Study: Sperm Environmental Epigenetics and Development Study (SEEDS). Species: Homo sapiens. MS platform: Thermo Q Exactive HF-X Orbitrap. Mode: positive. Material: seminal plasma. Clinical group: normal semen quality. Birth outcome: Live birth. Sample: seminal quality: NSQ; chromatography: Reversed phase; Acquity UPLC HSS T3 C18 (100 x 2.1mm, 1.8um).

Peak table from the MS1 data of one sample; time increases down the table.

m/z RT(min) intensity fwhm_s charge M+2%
126.0550 0.68 3.5e7 4 - -
99.0441 0.68 2.9e7 4 - -
132.0768 0.69 8.1e9 4 - -
327.1455 0.69 1.1e8 4 3 -
490.2151 0.69 1.0e8 4 2 -
277.1399 0.69 4.3e7 4 - -
253.1294 0.71 2.9e8 5 1 -
116.0707 0.73 3.3e9 5 - -
276.1189 0.73 1.6e8 4 1 -
320.1087 0.73 1.4e8 4 1 -
144.0656 0.73 8.0e7 5 1 -
263.0873 0.73 4.1e7 4 - -
204.0867 0.75 5.5e8 5 1 1
259.0924 0.75 2.9e8 3 - -
222.0972 0.75 2.4e8 4 1 1
186.0762 0.75 2.1e8 6 - -
244.0791 0.75 1.8e8 4 1 -
241.0819 0.75 5.4e7 5 - -
74.0965 0.75 3.7e7 3 - -
418.1932 0.76 2.7e7 2 - -
258.1448 0.77 1.1e9 3 1 -
160.1333 0.77 2.8e8 3 - -
202.0823 0.77 1.3e8 4 1 -
314.1579 0.77 1.1e8 3 3 -
114.0914 0.77 1.0e8 3 - -
350.6302 0.77 6.8e7 3 2 -
118.1227 0.77 5.7e7 3 1 -
205.0820 0.77 5.6e7 3 - -
470.7336 0.77 4.1e7 2 - -
145.0867 0.77 3.9e7 3 - -
188.1282 0.77 3.2e7 3 - -
377.1302 0.77 2.8e7 3 - -
267.6294 0.77 2.7e7 3 - -
130.0864 0.77 2.6e7 6 - -
104.1071 0.79 2.7e8 4 - -
158.0813 0.79 9.1e7 4 - -
249.1081 0.80 2.0e8 4 1 1
190.0711 0.80 4.8e7 4 - -
215.0162 0.82 3.3e8 4 1 1
175.0238 0.82 2.1e8 3 1 1
